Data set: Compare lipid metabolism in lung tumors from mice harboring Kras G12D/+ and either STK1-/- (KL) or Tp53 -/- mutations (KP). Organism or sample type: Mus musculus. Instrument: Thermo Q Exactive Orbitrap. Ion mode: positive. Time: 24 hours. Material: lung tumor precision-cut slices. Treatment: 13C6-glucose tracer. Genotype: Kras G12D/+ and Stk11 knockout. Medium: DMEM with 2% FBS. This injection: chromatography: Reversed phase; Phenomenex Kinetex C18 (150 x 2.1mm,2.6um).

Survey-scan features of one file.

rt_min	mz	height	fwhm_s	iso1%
1.53	258.110	8.9e7	8	9
1.53	261.119	4.3e7	8	5
1.71	408.960	7.6e6	24	-
1.72	490.963	7.9e6	23	11
1.75	597.010	8.0e6	28	15
1.78	515.007	1.8e7	28	12
1.78	260.928	8.0e6	21	-
1.79	351.001	1.0e7	34	-
1.80	268.998	6.4e7	36	7
1.80	433.004	2.2e7	31	11
1.82	280.092	5.7e7	23	-
1.82	296.066	4.1e7	23	-
1.82	283.102	2.7e7	22	-
1.82	299.076	1.9e7	24	-
1.83	362.095	7.4e6	18	-
1.89	284.972	1.5e7	30	-
2.58	252.157	8.5e6	32	14
3.96	509.356	7.7e6	20	-
3.97	266.173	7.2e7	23	14
4.55	268.188	8.1e6	8	14
4.64	425.337	7.7e6	5	28
4.71	254.211	1.3e7	6	16
4.71	294.204	1.1e7	5	16
4.78	439.353	1.9e7	5	27
4.78	479.345	8.7e6	5	27
4.80	282.204	2.7e7	7	15
4.92	453.368	3.1e7	5	28
4.92	493.361	1.4e7	5	28
4.97	343.188	7.5e6	5	15
5.07	378.212	1.1e7	5	19
5.21	325.285	1.8e7	5	20
5.62	365.277	1.5e7	6	19
5.65	279.232	1.4e7	8	18
5.66	343.295	1.8e8	6	21
5.86	301.285	3.0e7	6	19
5.89	304.299	4.5e7	8	23
5.90	285.290	7.3e6	11	18
5.94	275.258	9.4e6	5	16
5.95	468.389	9.2e6	5	23
5.96	319.284	1.3e7	5	19
5.96	336.310	1.2e7	5	20
5.96	424.363	9.9e6	5	23
5.96	416.267	8.8e6	5	18
5.96	504.320	8.4e6	5	22
5.97	460.294	1.3e7	5	22
5.97	380.337	1.0e7	5	23
5.98	366.300	1.0e7	7	24
6.22	399.250	5.7e7	5	21
6.22	267.172	1.9e7	6	13
6.27	372.310	1.8e7	6	23
6.30	468.308	2.2e7	5	24
6.38	371.327	1.0e8	5	24
6.38	268.263	1.1e7	5	18
6.47	471.318	1.3e7	5	27
6.47	490.290	9.0e6	5	23
6.48	468.308	8.5e7	5	25
6.50	555.292	8.2e6	5	28
6.55	495.327	7.5e6	8	16
6.60	332.331	6.9e7	9	25
6.63	352.320	1.2e7	17	23
6.63	467.276	9.2e6	5	25
6.63	485.287	8.7e6	5	25
6.67	329.316	1.8e7	6	21
6.71	494.324	1.1e8	7	27
6.71	497.333	1.3e7	7	24
6.75	516.306	1.1e7	7	26
6.75	372.347	1.1e7	6	23
6.76	392.313	7.4e6	21	24
6.77	370.331	1.8e7	21	24
6.84	520.340	2.3e7	6	30
6.87	544.340	1.6e7	5	30
6.87	568.339	1.1e7	5	33
6.89	487.355	1.7e7	5	25
6.90	482.324	9.7e6	5	27
6.97	502.292	9.7e6	5	28
7.03	520.340	6.9e7	6	28
7.03	568.339	3.6e7	5	34
7.03	523.349	1.7e7	5	24
7.03	542.322	8.6e6	5	29
7.04	544.339	4.8e7	5	30
7.04	547.349	9.1e6	5	26
7.09	390.297	8.6e6	7	23
7.10	368.315	4.1e7	8	25
7.10	350.305	1.1e7	9	25
7.11	526.292	1.9e7	6	33
7.11	478.292	7.8e6	6	24
7.12	400.342	1.2e8	6	25
7.12	502.292	2.9e7	6	29
7.14	496.340	2.3e8	6	27
7.14	499.349	3.0e7	6	22
7.16	518.321	1.7e7	8	27
7.25	580.360	1.2e7	6	31
7.26	346.274	2.5e7	5	25
7.27	594.376	1.8e7	6	31
7.27	399.358	7.7e6	5	25
7.28	336.326	7.6e6	9	24
7.35	496.340	9.1e8	7	28
7.35	499.348	1.1e8	7	22
7.35	511.389	9.9e6	7	34
7.35	509.382	8.1e6	7	-
7.35	513.396	7.6e6	7	18
7.39	522.355	9.9e6	6	30
7.40	518.321	3.5e7	11	27
7.40	426.357	1.3e7	6	28
7.43	336.326	2.0e7	8	24
7.45	454.292	4.5e7	6	24
7.45	457.302	1.3e7	5	19
7.50	360.362	7.8e6	10	28
7.57	352.321	1.5e8	6	25
7.57	374.303	1.7e7	7	23
7.59	340.321	2.3e7	6	24
7.59	525.365	1.5e7	6	25
7.59	522.355	6.2e7	6	30
7.59	544.337	7.5e6	10	27
7.69	480.308	1.7e7	6	26
7.70	420.332	3.5e7	5	24
7.70	650.439	8.6e6	12	38
7.71	425.287	1.1e7	5	25
7.80	502.326	1.1e7	9	25
7.81	480.345	5.7e7	6	27
7.82	515.386	3.0e7	6	28
7.83	482.360	9.1e7	6	26
7.83	504.342	1.6e7	6	26
7.92	473.340	8.2e6	6	24
7.93	438.298	8.6e7	6	24
7.93	440.312	1.7e7	6	24
8.00	338.341	7.5e6	6	23
8.09	524.371	2.4e7	5	30
8.12	637.305	1.3e8	5	36
8.12	654.332	1.0e8	5	37
8.13	659.286	9.7e6	6	33
8.31	546.353	2.2e7	6	29
8.32	524.371	1.8e8	6	30
8.32	527.380	2.5e7	6	25
8.42	518.369	1.2e7	6	30
8.80	543.418	1.9e7	5	31
8.97	771.645	1.9e8	6	50
8.97	793.625	6.8e7	5	51
9.23	771.645	3.5e8	5	49
9.23	793.625	9.3e7	6	50
9.31	806.553	9.8e6	8	49
9.45	619.614	7.8e6	4	42
9.60	557.209	9.4e6	5	21
9.62	788.544	1.4e7	10	48
10.13	790.558	4.7e7	7	48
10.13	793.568	1.1e7	6	38
10.19	623.644	9.1e6	4	41
10.21	772.548	1.5e7	9	46
10.24	838.557	1.7e7	5	50
10.25	816.573	1.4e7	6	47
10.26	820.547	7.9e6	6	49
10.30	697.656	3.3e7	4	50
10.32	675.675	6.5e8	6	49
10.33	814.558	1.9e7	6	50
10.34	796.547	1.3e7	6	44
10.34	547.471	9.0e6	10	40
10.35	884.542	1.4e7	5	58
10.35	849.505	1.2e7	5	58
10.38	772.548	1.8e7	6	44
10.40	585.240	2.3e7	5	22
10.40	801.506	9.5e6	5	52
10.40	836.543	7.7e6	6	50
10.47	745.501	8.4e6	6	41
10.48	573.487	2.6e7	6	41
10.48	762.527	1.6e7	6	44
10.56	523.472	4.2e7	5	36
10.56	526.482	1.3e7	5	33
10.57	712.512	9.8e6	5	38
10.59	597.487	1.8e7	5	42
10.59	786.527	1.2e7	5	48
10.60	777.506	1.0e7	5	42
10.62	798.564	8.8e6	22	44
10.62	812.543	8.4e6	7	50
10.65	788.542	3.1e7	5	47
10.65	771.516	1.5e7	5	44
10.66	700.490	1.9e7	6	41
10.67	676.490	7.9e6	13	-
10.68	564.537	7.9e6	6	-
10.69	738.526	7.8e7	6	43
10.70	721.500	5.1e7	6	41
10.70	552.496	4.0e7	6	36
10.70	1441.993	1.1e7	5	85
10.70	744.546	1.1e7	6	36
10.70	822.563	7.5e6	7	48
10.71	549.487	2.6e8	6	40
10.71	803.521	1.1e7	5	45
10.71	800.579	9.9e6	7	49
10.72	900.558	1.1e8	5	54
10.72	883.532	6.9e7	5	55
10.72	903.568	2.0e7	5	44
10.72	886.541	1.2e7	5	42
10.72	627.515	8.1e6	9	23
10.74	855.568	8.0e6	5	43
10.75	876.558	5.1e7	5	50
10.75	602.512	3.0e7	9	40
10.75	835.532	2.7e7	5	44
10.75	852.558	2.7e7	5	49
10.75	818.589	1.2e7	6	49
10.76	859.532	4.0e7	5	49
10.76	879.568	2.0e7	5	42
10.76	862.541	1.5e7	5	46
10.77	705.516	1.1e7	6	44
10.80	626.512	2.2e7	9	-
10.81	623.502	1.8e8	10	44
10.81	812.542	1.5e8	5	49
10.81	795.516	6.3e7	5	48
10.81	818.562	1.4e7	5	38
10.81	722.532	1.1e7	5	48
10.82	1542.025	1.7e7	5	100
10.82	771.565	7.4e6	7	29
10.83	578.512	5.5e7	7	34
10.83	702.506	1.9e7	14	43
10.84	1494.025	2.7e7	5	95
10.85	575.503	5.3e8	7	40
10.85	764.542	2.3e8	7	45
10.85	747.516	1.4e8	7	41
10.85	717.553	2.1e7	7	38
10.85	1518.025	1.5e7	6	87
10.85	753.536	1.3e7	6	34
10.86	599.502	1.4e8	11	42
10.86	788.542	7.8e7	7	47
10.86	771.516	4.1e7	7	48
10.86	770.562	2.0e7	7	-
10.87	794.562	9.1e6	7	41
10.88	780.537	3.3e7	6	-
10.88	902.574	1.8e7	7	52
10.88	885.548	1.2e7	7	53
10.89	608.464	3.9e7	6	34
10.92	1227.756	1.2e7	6	73
10.94	796.548	1.1e7	5	46
10.94	726.506	4.4e7	5	44
10.95	675.543	5.5e7	4	39
10.95	838.558	9.9e6	5	49
10.95	563.503	8.6e6	5	36
10.96	784.511	8.6e6	15	47
10.97	601.518	8.9e7	5	42
10.97	625.518	7.6e7	5	45
10.97	814.558	6.2e7	5	45
10.97	790.558	5.1e7	5	49
10.97	797.532	2.6e7	5	47
10.97	679.706	1.6e7	3	49
10.97	628.528	1.1e7	10	36
10.97	604.528	1.1e7	5	32
10.98	773.532	2.6e7	5	49
11.01	869.552	4.6e7	5	50
11.01	609.523	3.9e7	5	45
11.02	781.540	1.4e7	8	-
11.02	1356.005	7.8e6	4	81
11.03	678.506	5.6e8	6	40
11.03	681.515	1.3e8	6	44
11.03	691.549	5.3e7	6	55
11.03	689.542	4.9e7	6	-
11.03	690.545	3.9e7	6	-
11.03	688.539	3.7e7	6	-
11.03	687.535	3.5e7	6	-
11.03	695.562	3.0e7	6	48
11.03	686.532	2.9e7	6	-
11.03	701.582	2.7e7	6	50
11.03	699.576	2.3e7	6	66
11.03	685.529	2.3e7	6	-
11.03	684.525	2.1e7	6	-
11.03	752.521	1.8e7	6	47
11.03	705.596	1.8e7	6	26
11.04	845.552	3.5e7	5	53
11.04	585.523	3.0e7	5	39
11.07	613.271	4.8e7	5	25
11.07	723.516	2.4e7	5	44
11.07	568.559	1.0e7	5	33
11.07	564.546	1.0e7	5	53
11.07	578.593	7.5e6	4	38
11.08	551.503	1.5e8	5	39
11.08	554.513	5.4e7	5	34
11.08	740.543	3.9e7	5	43
11.08	746.562	1.4e7	5	32
11.08	566.553	1.2e7	5	39
11.10	837.548	1.5e7	5	46
11.10	854.574	1.4e7	5	42
11.11	701.559	4.1e8	5	44
11.11	710.614	6.8e7	4	45
11.11	806.553	1.1e7	15	-
11.11	736.584	1.0e7	5	48
11.13	871.568	1.3e7	5	48
11.13	611.539	1.2e7	5	43
11.16	712.548	1.2e7	7	-
11.16	592.568	1.0e7	6	44
11.16	755.553	9.4e6	6	41
11.16	594.575	8.8e6	6	35
11.17	580.528	6.6e7	6	34
11.17	717.564	2.7e7	7	57
11.17	715.558	2.1e7	8	-
11.17	772.578	2.1e7	6	36
11.17	716.561	1.9e7	7	-
11.17	713.551	1.6e7	7	-
11.17	590.562	8.4e6	6	54
11.18	766.558	1.7e8	6	44
11.18	1453.047	2.7e7	5	89
11.18	1498.057	2.1e7	4	87
11.18	711.544	1.0e7	7	-
11.19	577.518	5.0e8	6	41
11.19	707.531	1.2e8	8	42
11.19	749.531	9.7e7	6	45
11.20	704.522	7.4e8	8	42
11.20	714.554	1.6e7	8	-
11.20	721.577	1.3e7	11	35
11.23	651.534	3.6e7	9	46
11.23	928.590	3.1e7	6	54
11.23	911.563	1.8e7	5	48
11.26	728.522	5.5e8	5	45
11.26	627.534	1.6e8	7	45
11.26	689.558	6.6e7	4	42
11.26	890.573	2.2e7	5	45
11.26	880.590	1.7e7	6	56
11.27	904.590	9.7e7	6	54
11.27	887.563	7.1e7	5	54
11.27	630.544	4.6e7	6	39
11.27	907.600	2.7e7	6	47
11.27	863.563	1.6e7	6	53
11.29	719.569	9.2e7	5	41
11.29	778.537	1.7e8	5	51
11.29	781.547	3.2e7	5	39
11.32	692.522	7.3e7	5	42
11.32	840.574	2.1e7	5	59
11.32	695.531	1.3e7	5	40
11.33	762.527	1.9e7	13	46
11.33	823.547	8.2e6	5	51
11.35	754.537	1.8e8	6	48
11.35	757.547	4.4e7	6	41
11.35	531.407	1.9e7	5	31
11.35	606.544	1.8e7	11	43
11.35	603.534	9.5e7	10	42
11.35	816.574	2.9e7	6	49
11.35	799.547	1.4e7	5	46
11.35	798.594	7.9e6	7	38
11.37	730.537	8.1e8	10	45
11.37	733.547	1.9e8	7	40
11.37	792.574	4.3e7	6	49
11.37	775.547	2.4e7	6	40
11.37	743.580	2.4e7	6	47
11.37	741.574	1.9e7	6	63
11.37	1460.067	1.7e7	8	87
11.37	739.567	1.4e7	6	70
11.37	716.522	1.1e7	6	40
11.37	737.560	1.1e7	6	73
11.37	1463.078	1.0e7	6	64
11.37	747.594	9.3e6	6	26
11.39	750.563	1.1e7	6	40
11.40	664.527	2.4e7	5	39
11.41	836.542	4.9e7	10	50
11.41	688.490	1.3e7	7	44
11.43	804.553	1.4e8	5	49
11.43	807.562	2.4e7	6	71
11.43	789.546	1.4e7	10	29
11.43	596.565	9.7e6	5	38
11.44	812.542	6.4e7	9	48
11.46	718.537	1.1e8	5	43
11.46	788.542	3.0e7	9	-
11.46	629.550	1.4e7	5	41
11.46	721.547	1.3e7	6	38
11.46	906.606	8.7e6	5	-
11.47	783.562	3.9e7	5	45
11.47	723.569	3.2e7	4	40
11.47	762.506	1.7e7	5	46
11.47	765.515	8.1e6	4	41
11.48	756.553	3.4e8	5	48
11.49	759.562	9.6e7	5	41
11.49	878.568	1.8e7	5	57
11.51	1459.120	2.5e7	3	94
11.51	738.505	2.0e7	4	45
11.51	690.543	1.3e7	5	46
11.51	1433.104	9.8e6	3	87
11.52	703.574	2.1e9	5	45
11.52	1406.141	8.2e7	3	91
11.52	714.505	1.6e7	4	37
11.52	725.555	1.4e7	4	45
11.52	715.613	8.4e6	5	42
11.52	711.599	7.4e6	4	32
11.54	854.568	2.0e7	4	54
11.54	1483.119	1.0e7	5	99
11.55	1409.104	6.2e7	4	87
11.55	792.552	7.4e6	4	46
11.56	780.552	2.0e8	7	52
11.56	830.568	2.3e7	7	-
11.56	833.578	7.5e6	7	50
11.58	719.580	1.1e8	7	64
11.58	718.577	8.9e7	7	-
11.58	716.570	8.3e7	7	-
11.58	715.566	6.1e7	7	-
11.58	731.620	5.1e7	7	54
11.58	729.614	4.5e7	7	69
11.58	735.634	3.2e7	7	29
11.58	1486.083	2.8e7	6	101
11.58	831.572	1.2e7	8	27
11.59	706.538	2.5e9	7	43
11.59	709.546	3.3e8	7	42
11.59	1412.068	2.7e8	5	83
11.59	717.573	8.8e7	7	-
11.59	723.593	7.0e7	7	40
11.59	714.563	5.9e7	7	-
11.59	728.610	2.8e7	7	-
11.60	713.560	3.8e7	7	-
